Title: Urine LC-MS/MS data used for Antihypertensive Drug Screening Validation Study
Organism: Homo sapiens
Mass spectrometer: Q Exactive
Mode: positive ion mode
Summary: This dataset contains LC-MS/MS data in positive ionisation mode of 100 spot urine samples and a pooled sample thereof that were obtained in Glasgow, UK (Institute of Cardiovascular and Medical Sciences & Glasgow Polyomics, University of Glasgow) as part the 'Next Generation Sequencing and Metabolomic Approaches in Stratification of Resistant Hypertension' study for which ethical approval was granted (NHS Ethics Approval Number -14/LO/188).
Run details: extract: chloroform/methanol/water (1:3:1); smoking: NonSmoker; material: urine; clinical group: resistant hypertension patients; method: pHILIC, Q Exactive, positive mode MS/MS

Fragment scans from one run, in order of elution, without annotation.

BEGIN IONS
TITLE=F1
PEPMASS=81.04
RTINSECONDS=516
54.0343 100
53.9977 29
END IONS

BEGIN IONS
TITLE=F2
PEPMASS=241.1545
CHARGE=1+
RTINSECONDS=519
241.1533 100
58.0653 30
84.0811 14
70.0651 6
196.0960 4
128.1069 2
98.0960 2
168.1010 1
144.1013 1
72.0804 1
END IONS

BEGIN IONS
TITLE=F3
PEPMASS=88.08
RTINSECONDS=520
70.0650 100
71.0492 5
60.0809 3
53.0389 3
58.9986 2
END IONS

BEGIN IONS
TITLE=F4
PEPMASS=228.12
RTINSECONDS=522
114.0668 100
115.0695 81
115.0624 13
110.0717 4
86.0710 4
70.0651 2
72.0810 2
104.0822 2
87.0749 2
166.0974 1
156.0779 1
END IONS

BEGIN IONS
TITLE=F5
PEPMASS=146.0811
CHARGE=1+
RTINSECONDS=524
86.0597 100
84.0810 34
146.0803 24
87.0443 5
69.0334 4
128.0713 2
62.9293 2
82.0652 1
END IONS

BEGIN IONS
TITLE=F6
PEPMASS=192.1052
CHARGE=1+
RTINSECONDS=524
69.0699 100
175.0786 84
115.0751 37
61.0108 31
73.0649 22
97.0647 16
55.0547 8
53.0026 7
87.0264 6
86.0604 4
192.1029 2
87.0634 2
129.0362 1
END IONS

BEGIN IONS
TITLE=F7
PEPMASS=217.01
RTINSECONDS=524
193.9979 100
62.9293 47
217.0132 16
122.9614 13
72.0810 7
123.9818 6
175.9878 3
151.9770 3
112.0510 3
71.0605 2
73.0845 2
121.9667 2
166.0040 2
109.9667 2
END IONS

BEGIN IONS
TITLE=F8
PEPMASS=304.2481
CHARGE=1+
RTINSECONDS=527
111.1164 100
69.0700 69
55.0547 13
199.1682 12
127.0383 9
128.0424 7
53.0026 7
85.0285 7
83.0851 2
71.0491 1
193.7755 1
206.9163 1
276.7620 1
81.0696 1
END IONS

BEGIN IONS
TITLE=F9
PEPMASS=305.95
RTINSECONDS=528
282.9332 100
193.9981 82
62.9294 57
187.8826 40
305.9459 14
122.9616 12
217.0169 10
114.0668 8
123.9818 7
69.0699 3
112.0510 3
283.0825 3
265.0711 3
264.9197 3
END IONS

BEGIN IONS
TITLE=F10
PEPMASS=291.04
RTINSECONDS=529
195.9972 100
291.0436 60
64.9276 44
124.9593 17
219.0136 14
125.9803 11
177.9849 5
112.0511 5
138.9755 3
153.9743 3
168.0018 3
71.0605 3
123.9635 2
111.9644 2
END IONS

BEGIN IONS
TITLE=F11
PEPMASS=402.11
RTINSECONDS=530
289.0473 100
193.9981 89
62.9294 40
122.9614 15
123.9819 8
217.0139 8
112.0510 5
175.9901 5
151.9770 3
114.0668 2
136.9772 2
71.0605 2
70.0288 2
323.2504 1
END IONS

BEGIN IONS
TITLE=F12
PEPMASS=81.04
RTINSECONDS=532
54.0344 100
53.9978 31
END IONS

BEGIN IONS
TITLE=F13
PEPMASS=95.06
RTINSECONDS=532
53.9978 100
54.0343 65
95.0600 30
68.0496 6
67.0294 4
END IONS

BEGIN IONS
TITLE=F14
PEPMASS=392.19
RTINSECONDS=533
166.0728 100
114.0668 86
167.0570 21
124.0513 4
52.0552 2
END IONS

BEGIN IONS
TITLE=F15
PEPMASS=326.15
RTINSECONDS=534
194.1034 100
124.0501 18
167.0558 15
142.0611 3
149.0454 3
213.0995 2
55.0293 2
71.0604 2
212.0966 2
179.0794 2
96.0558 2
69.0449 1
151.0977 1
END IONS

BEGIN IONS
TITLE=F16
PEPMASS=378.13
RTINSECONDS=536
265.0709 100
188.0344 93
283.0827 79
56.9652 67
170.0231 58
206.0467 52
220.0254 14
128.0025 14
282.9289 12
114.0668 9
193.9982 9
129.0181 9
146.0117 8
109.9918 8
END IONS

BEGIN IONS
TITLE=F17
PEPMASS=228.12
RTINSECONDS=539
114.0668 100
115.0694 76
115.0623 14
86.0711 5
87.0741 2
END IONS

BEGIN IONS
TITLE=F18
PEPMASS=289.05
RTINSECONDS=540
114.0668 100
193.9982 44
289.0478 23
62.9293 18
122.9616 7
229.1530 5
227.1236 5
217.0136 5
115.0697 4
123.9821 4
112.0508 2
175.9864 2
151.9776 2
166.0036 2
END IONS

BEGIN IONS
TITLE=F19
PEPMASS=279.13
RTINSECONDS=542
166.0730 100
167.0558 28
124.0500 11
114.0659 10
142.0610 4
149.0234 4
149.0455 3
107.0236 2
69.0448 2
79.0291 2
END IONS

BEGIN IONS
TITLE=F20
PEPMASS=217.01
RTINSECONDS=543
193.9982 100
62.9294 46
217.0139 21
122.9616 14
123.9821 9
112.0510 4
175.9869 3
109.9657 3
151.9769 3
121.9667 2
71.0605 2
166.0040 2
136.9772 2
72.0810 2
END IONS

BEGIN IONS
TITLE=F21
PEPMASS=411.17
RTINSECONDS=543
166.0730 100
167.0558 22
153.0398 11
149.0453 4
128.0451 3
67.0289 2
121.0511 2
298.1157 2
109.0505 2
114.0656 1
110.0345 1
END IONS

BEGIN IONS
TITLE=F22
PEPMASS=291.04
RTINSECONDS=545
195.9973 100
291.0437 60
64.9275 43
124.9593 18
219.0134 14
125.9801 10
154.0470 6
112.0505 5
177.9866 5
153.9743 3
138.9755 3
111.9644 3
71.0600 3
168.0018 3
END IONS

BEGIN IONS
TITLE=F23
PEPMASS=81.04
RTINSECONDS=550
54.0343 100
53.9978 42
END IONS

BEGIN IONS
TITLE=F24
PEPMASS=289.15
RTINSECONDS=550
193.9985 100
114.0659 90
62.9295 41
122.9617 19
217.0137 13
123.9818 9
112.0499 6
166.0041 5
86.0710 4
151.9770 3
175.9879 3
121.9667 2
71.0605 2
80.9396 1
END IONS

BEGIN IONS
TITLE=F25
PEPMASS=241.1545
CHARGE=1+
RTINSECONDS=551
241.1532 100
58.0652 31
84.0811 14
70.0650 6
196.0963 5
128.1070 2
168.1010 2
144.1012 2
98.0960 1
57.0336 1
126.0903 1
100.1124 1
END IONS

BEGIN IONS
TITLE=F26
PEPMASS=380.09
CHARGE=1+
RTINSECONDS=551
204.0637 100
114.0657 30
380.0937 16
181.0110 2
199.0221 2
289.1737 2
195.1231 2
86.0710 2
143.1138 1
164.1633 1
81.1125 1
51.9961 1
END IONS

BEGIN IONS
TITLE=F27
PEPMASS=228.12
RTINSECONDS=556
114.0656 100
115.0694 77
115.0624 16
110.0718 6
86.0710 3
87.0749 2
72.0810 1
156.0759 1
END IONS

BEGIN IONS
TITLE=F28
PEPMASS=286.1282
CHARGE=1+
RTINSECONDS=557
85.0285 100
286.1286 52
209.0438 52
125.0239 50
227.0549 23
79.0177 15
97.0285 10
69.0334 9
60.0809 7
144.1028 6
84.0809 4
57.0336 3
143.0342 2
58.0655 2
END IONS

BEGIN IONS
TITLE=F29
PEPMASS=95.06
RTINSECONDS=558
53.9977 100
54.0342 69
95.0600 38
68.0491 4
67.0294 3
END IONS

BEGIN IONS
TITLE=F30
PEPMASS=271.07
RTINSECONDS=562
140.0162 100
182.0268 42
96.0444 36
208.0416 19
166.0324 12
112.0219 10
149.0059 6
254.0472 4
225.0690 4
121.0104 4
271.0736 3
139.0501 3
68.0491 2
133.0523 1
END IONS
